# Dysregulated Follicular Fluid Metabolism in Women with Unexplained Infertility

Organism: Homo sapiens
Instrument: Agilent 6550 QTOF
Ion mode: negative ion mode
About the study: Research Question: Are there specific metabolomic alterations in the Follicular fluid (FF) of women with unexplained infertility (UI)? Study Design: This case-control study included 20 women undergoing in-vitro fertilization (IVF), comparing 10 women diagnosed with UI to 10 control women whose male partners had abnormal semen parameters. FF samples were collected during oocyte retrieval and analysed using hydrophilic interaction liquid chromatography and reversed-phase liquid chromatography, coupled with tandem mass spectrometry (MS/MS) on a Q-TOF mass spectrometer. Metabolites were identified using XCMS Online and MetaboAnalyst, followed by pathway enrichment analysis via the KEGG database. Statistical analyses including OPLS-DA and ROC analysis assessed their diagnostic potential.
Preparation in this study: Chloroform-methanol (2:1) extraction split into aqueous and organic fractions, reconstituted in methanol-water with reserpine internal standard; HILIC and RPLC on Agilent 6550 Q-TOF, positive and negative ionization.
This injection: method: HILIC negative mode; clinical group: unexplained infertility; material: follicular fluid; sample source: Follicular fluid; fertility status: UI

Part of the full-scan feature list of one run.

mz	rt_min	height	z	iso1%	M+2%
997.0163	21.02	1.3e3	-	-	-
817.0125	21.02	1.3e3	-	-	-
751.0085	21.02	1.2e3	-	-	-
573.0028	21.02	1.1e3	-	-	-
438.9857	21.02	1.0e3	-	-	-
952.0236	21.02	1.0e3	-	-	-
940.0210	21.02	9.4e2	-	-	-
492.9978	21.02	9.4e2	-	-	-
116.9934	21.02	9.1e2	-	-	-
448.9962	21.02	9.1e2	-	-	-
647.0056	21.02	9.0e2	-	-	-
930.0304	21.02	8.7e2	-	-	-
354.2005	21.02	8.5e2	-	-	-
309.0474	21.02	8.1e2	-	-	-
235.0968	21.05	1.7e3	-	-	-
266.9840	21.05	1.5e3	-	-	-
961.0266	21.05	1.5e3	-	-	-
957.0236	21.05	1.4e3	-	-	-
907.0157	21.05	1.4e3	-	-	-
959.0246	21.05	1.4e3	-	-	-
216.9876	21.05	1.4e3	-	-	-
869.0186	21.05	1.3e3	-	-	-
883.0149	21.05	1.3e3	-	-	-
915.0174	21.05	1.3e3	-	-	-
815.0155	21.05	1.3e3	-	-	-
993.0286	21.05	1.3e3	-	-	-
871.0200	21.05	1.3e3	-	-	-
789.0097	21.05	1.3e3	-	-	-
873.0174	21.05	1.3e3	-	-	-
799.0164	21.05	1.2e3	-	-	-
893.0200	21.05	1.2e3	-	-	-
619.0012	21.05	1.2e3	-	-	-
996.0241	21.05	8.3e2	-	-	-
479.2765	21.05	7.6e2	-	-	-
973.0258	21.09	1.5e3	-	-	-
969.0236	21.09	1.4e3	-	-	-
221.0811	21.09	1.3e3	-	-	-
477.3177	21.09	1.1e3	-	-	-
356.9896	21.09	8.9e2	-	-	-
700.9002	21.14	1.5e3	-	-	-
366.9348	21.19	1.2e3	-	-	-
431.1661	21.19	1.2e3	-	-	-
534.9166	21.26	1.2e3	-	-	-
528.2173	21.26	9.6e2	-	-	-
348.8629	21.32	1.6e3	-	-	-
694.9537	21.32	1.0e3	-	-	-
461.1591	21.32	7.1e2	-	-	-
507.3805	21.36	1.2e3	-	-	-
430.9745	21.40	1.7e3	-	-	-
262.9852	21.40	1.2e3	-	-	-
637.0024	21.40	1.1e3	-	-	-
867.0236	21.40	1.1e3	-	-	-
502.2041	21.40	1.1e3	-	-	-
599.0057	21.40	1.0e3	-	-	-
418.9888	21.40	9.5e2	-	-	-
416.9882	21.40	9.2e2	-	-	-
539.0019	21.40	8.7e2	-	-	-
362.9984	21.40	8.5e2	-	-	-
433.1631	21.40	7.2e2	-	-	-
557.3289	21.43	1.3e3	-	-	-
373.0898	21.43	1.2e3	-	-	-
254.9852	21.43	1.1e3	-	-	-
372.1286	21.43	1.1e3	-	-	-
601.3533	21.43	9.5e2	-	-	-
572.9952	21.43	9.1e2	-	-	-
454.9965	21.43	8.9e2	-	-	-
665.0053	21.43	8.5e2	-	-	-
974.0330	21.43	7.2e2	-	-	-
204.9864	21.48	1.5e3	-	-	-
194.9875	21.48	1.4e3	-	-	-
228.9873	21.48	1.3e3	-	-	-
188.9949	21.48	1.3e3	-	-	-
244.9818	21.48	1.3e3	-	-	-
451.3181	21.48	1.1e3	-	-	-
589.0039	21.48	1.0e3	-	-	-
264.9874	21.48	9.7e2	-	-	-
390.9884	21.48	9.5e2	-	-	-
649.0091	21.48	9.0e2	-	-	-
587.0040	21.48	9.0e2	-	-	-
400.9954	21.48	8.9e2	-	-	-
683.0093	21.48	8.8e2	-	-	-
510.9987	21.48	8.2e2	-	-	-
308.9936	21.48	8.2e2	-	-	-
516.9975	21.48	7.7e2	-	-	-
826.0207	21.48	7.5e2	-	-	-
457.1807	21.56	1.6e3	-	-	-
208.9821	21.56	1.5e3	-	-	-
218.9846	21.56	1.3e3	-	-	-
168.9864	21.56	1.3e3	-	-	-
490.9582	21.56	1.2e3	-	-	-
907.0268	21.56	1.2e3	-	-	-
863.0268	21.56	1.1e3	1	73	-
681.0052	21.56	9.9e2	-	-	-
669.0054	21.56	9.5e2	-	-	-
415.1283	21.56	9.5e2	-	-	-
723.0133	21.56	9.4e2	-	-	-
276.9879	21.56	9.3e2	-	-	-
573.2448	21.56	9.1e2	-	-	-
334.9913	21.56	9.0e2	-	-	-
763.0125	21.56	8.8e2	-	-	-
